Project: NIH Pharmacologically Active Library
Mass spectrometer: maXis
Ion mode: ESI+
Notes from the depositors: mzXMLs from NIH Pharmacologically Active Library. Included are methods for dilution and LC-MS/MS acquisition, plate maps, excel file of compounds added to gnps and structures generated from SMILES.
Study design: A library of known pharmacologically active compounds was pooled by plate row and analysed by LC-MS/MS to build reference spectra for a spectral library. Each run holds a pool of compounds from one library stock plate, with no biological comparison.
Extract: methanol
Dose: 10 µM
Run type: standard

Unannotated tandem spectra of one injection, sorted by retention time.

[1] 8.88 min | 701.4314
strong (>30%): 646.366 645.361 701.439 158.966 629.342 647.382
medium (5-30%): 698.476 359.014 661.533 224.173

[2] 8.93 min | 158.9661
strong (>30%): 142.070 143.075 146.086 53.064 156.095 144.077 115.052 128.064 157.087 145.079

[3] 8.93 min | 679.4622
strong (>30%): 679.457 607.390 608.390 439.203 677.449 383.146 440.207 551.324 552.323
medium (5-30%): 663.704

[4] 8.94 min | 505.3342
strong (>30%): 505.336
medium (5-30%): 122.064 255.163 132.048 217.075 357.332 81.051 125.055 274.163 503.311

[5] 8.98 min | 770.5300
strong (>30%): 108.082
medium (5-30%): 109.078 495.260 226.947 551.319 686.436 685.434 439.200 607.380 768.263

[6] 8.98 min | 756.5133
strong (>30%): 685.432 94.067 686.433 687.447
medium (5-30%): 391.203 441.200 684.960 488.266 198.955 735.485

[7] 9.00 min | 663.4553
strong (>30%): 495.265 439.203 551.327 383.140 327.077
medium (5-30%): 496.268 440.206 552.329 384.145 607.391

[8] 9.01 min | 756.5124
strong (>30%): 685.432 686.438 94.067 687.444
medium (5-30%): 495.267 95.068 424.269 756.502 460.294 497.311

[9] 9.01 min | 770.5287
strong (>30%): 108.082
medium (5-30%): 109.081 685.435 226.954 158.965 727.371 728.385 745.211 239.006
weak (<5%): 304.982

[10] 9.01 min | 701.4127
strong (>30%): 226.951 699.484 701.416 698.484 158.963
medium (5-30%): 698.988 303.067 499.424 312.304 634.202

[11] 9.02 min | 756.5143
strong (>30%): 686.437 685.430 94.066
medium (5-30%): 687.445 704.458 551.330 754.530 86.076 401.293 607.389

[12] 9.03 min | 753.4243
strong (>30%): 685.434 686.435 94.066
medium (5-30%): 687.437 709.374 685.929 749.445
weak (<5%): 552.328 691.395 750.479

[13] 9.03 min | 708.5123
strong (>30%): 495.264 551.329 383.140 607.387 439.195 608.390 496.269 706.454 440.202 327.083

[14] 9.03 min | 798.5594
strong (>30%): 136.113 137.111
medium (5-30%): 134.096 685.440 121.091 796.529 798.555 796.011 517.333 467.298

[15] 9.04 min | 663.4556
strong (>30%): 495.266 439.204 383.142 327.079 440.206 551.328 496.267
medium (5-30%): 384.146 607.389 552.329

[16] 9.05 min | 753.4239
strong (>30%): 685.433 686.440
medium (5-30%): 94.066 687.448 688.458 750.092 495.262 689.450
weak (<5%): 63.076 738.986

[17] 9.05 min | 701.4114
strong (>30%): 701.419 699.469 698.559 226.945 698.489 158.973
medium (5-30%): 198.989 698.448 698.939 408.751

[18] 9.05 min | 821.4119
strong (>30%): 685.434 158.099 686.440 161.108
medium (5-30%): 162.129 687.437 163.125 161.143 589.730 685.231

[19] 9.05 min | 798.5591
strong (>30%): 136.113
medium (5-30%): 137.109 134.097 686.454 136.075 795.526 551.323 121.090 685.415 795.554

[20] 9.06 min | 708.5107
strong (>30%): 439.199 495.264 551.330 607.390 383.147 496.258 608.398 440.205 384.149 385.150

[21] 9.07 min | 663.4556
strong (>30%): 495.266 439.202 383.141 551.327
medium (5-30%): 496.269 327.078 440.207 384.144 552.331 607.392

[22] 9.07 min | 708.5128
strong (>30%): 551.328 495.266 496.266 439.199 383.134 552.331 609.394 607.394 663.452 687.458

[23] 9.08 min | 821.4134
strong (>30%): 685.429 686.438 158.097 162.126
medium (5-30%): 161.107 687.435 163.124 703.420 496.262 688.424

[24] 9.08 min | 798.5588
strong (>30%): 136.112 137.111
medium (5-30%): 134.098 795.526 136.022 132.103 138.095 121.087 439.210 686.450

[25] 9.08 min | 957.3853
strong (>30%): 226.952 685.432 158.963 299.213 298.245 298.169 290.285 291.287
medium (5-30%): 687.440 83.876

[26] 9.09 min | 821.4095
strong (>30%): 685.434 158.097 161.109
medium (5-30%): 686.437 162.129 687.445 159.099 163.125 298.916 568.844

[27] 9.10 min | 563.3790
strong (>30%): 563.376
medium (5-30%): 561.391 226.951 257.160 122.093 520.425 560.318 435.329 560.360 561.334

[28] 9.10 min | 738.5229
strong (>30%): 495.260 551.320 334.131 608.379 699.432 495.819 439.198 736.489 161.042 735.479

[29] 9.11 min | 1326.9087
strong (>30%): 663.448 607.388 495.266 551.328 664.455
medium (5-30%): 496.271 552.329 608.394 439.201 665.468

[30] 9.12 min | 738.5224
strong (>30%): 495.262 496.268 155.070 647.427 736.917 439.194 551.337 409.258 363.179 416.237

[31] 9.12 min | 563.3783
strong (>30%): 563.378
medium (5-30%): 561.382 561.409 49.028 496.994 158.965 101.059 226.983 525.847 560.379

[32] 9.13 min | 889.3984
strong (>30%): 158.965 228.173 226.955 685.428 227.155 686.416 228.133 222.130 230.162 225.143

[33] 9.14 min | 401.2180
strong (>30%): 352.674 191.144 262.052 222.018 190.033 248.070 353.682 278.082 329.037 353.856

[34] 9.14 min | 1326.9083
strong (>30%): 495.266 663.452 551.328 607.389 608.391 664.452 552.330 496.265
medium (5-30%): 665.452 439.204

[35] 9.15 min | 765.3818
strong (>30%): 108.081 608.240 664.313 665.319 108.107 685.417 725.370 666.322 651.281 434.781

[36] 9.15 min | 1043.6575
strong (>30%): 691.412 692.411 691.913 693.409 647.421
medium (5-30%): 692.910 648.427 532.220 694.434 662.439

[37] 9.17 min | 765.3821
strong (>30%): 685.432 607.382 109.077 664.318 637.865 666.330 108.083 537.172 420.099 496.465

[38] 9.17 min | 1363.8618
strong (>30%): 701.405 702.415
medium (5-30%): 703.413 704.412 663.441 686.444 265.953 708.472
weak (<5%): 551.332 311.295

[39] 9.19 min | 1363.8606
strong (>30%): 701.406 702.412 703.411
medium (5-30%): 704.410 663.447 551.339 686.457 607.392
weak (<5%): 357.722 524.988

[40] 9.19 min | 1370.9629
strong (>30%): 663.450 551.327 495.264 664.458 607.386 708.508 608.388
medium (5-30%): 709.517 552.328 665.460

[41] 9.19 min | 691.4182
strong (>30%): 688.445 687.441 689.445
medium (5-30%): 495.269 686.443 243.001 439.202 664.435 663.478 201.865

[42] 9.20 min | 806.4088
strong (>30%): 664.320 665.320 609.252
medium (5-30%): 666.308 648.279 767.378 147.091 765.384 554.182 649.262

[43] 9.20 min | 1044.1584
strong (>30%): 691.917 691.404 647.425 692.413 692.904 685.425 693.404 648.411 720.380
medium (5-30%): 591.370

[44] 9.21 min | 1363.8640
strong (>30%): 701.408 702.411
medium (5-30%): 703.405 704.406 495.264 607.385
weak (<5%): 226.947 496.268 552.333

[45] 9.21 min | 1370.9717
strong (>30%): 663.450 607.388 664.452 708.509 551.329 495.266
medium (5-30%): 496.258 665.450 608.390 685.433

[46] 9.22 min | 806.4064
strong (>30%): 664.312 665.329 648.286 765.373 767.381 666.302 649.289
medium (5-30%): 496.129 554.184 766.372

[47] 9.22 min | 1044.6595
strong (>30%): 691.911 691.415 647.429 685.426 648.429 693.911 694.405 591.362 692.916 693.418

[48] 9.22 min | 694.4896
strong (>30%): 203.929 495.268 311.292 154.127 331.086 542.794 150.968 362.735 486.577 374.789

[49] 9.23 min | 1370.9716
strong (>30%): 663.448 551.328 664.458 607.386 708.506
medium (5-30%): 709.509 704.413 495.263 686.440 552.333

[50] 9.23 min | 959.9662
strong (>30%): 685.434 299.206 666.318 151.098 257.205 564.112 253.240 167.056 570.750 252.876

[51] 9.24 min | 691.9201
strong (>30%): 688.445 439.202
medium (5-30%): 495.250 511.514 533.243 626.337 621.410 350.312 368.066 292.976

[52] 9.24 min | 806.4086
strong (>30%): 664.320 665.330 765.410 608.246 666.307 515.804 592.219 609.274 142.103 145.171

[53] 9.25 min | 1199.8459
strong (>30%): 685.434 537.391 539.389 686.427 995.577 521.160 687.454 398.439
medium (5-30%): 514.530 523.531

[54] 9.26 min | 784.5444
strong (>30%): 122.097 747.388 685.432
medium (5-30%): 123.089 748.370 277.097 686.435 495.254 126.057 733.849

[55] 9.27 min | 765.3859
strong (>30%): 685.436 552.188 377.182 748.419 108.084 512.685 134.996 547.348 607.252 684.923

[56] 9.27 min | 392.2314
strong (>30%): 251.014 269.024 147.117 287.038 305.046 102.926 92.084 119.092 143.979 293.061

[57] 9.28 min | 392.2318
strong (>30%): 305.044 147.117 287.036 381.085 105.072 161.131
medium (5-30%): 269.028 148.123 251.012 147.143

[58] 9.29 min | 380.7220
strong (>30%): 147.115 211.091 330.876 226.893 329.342 214.916 308.073 313.202 337.391 153.022

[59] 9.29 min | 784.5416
strong (>30%): 747.399 122.097 765.424 232.928 439.210 685.430 121.965
medium (5-30%): 682.139 782.490 105.096

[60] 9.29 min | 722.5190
strong (>30%): 685.433
medium (5-30%): 686.435 495.258 439.202 682.438 143.943 250.177 524.578 349.802 665.447
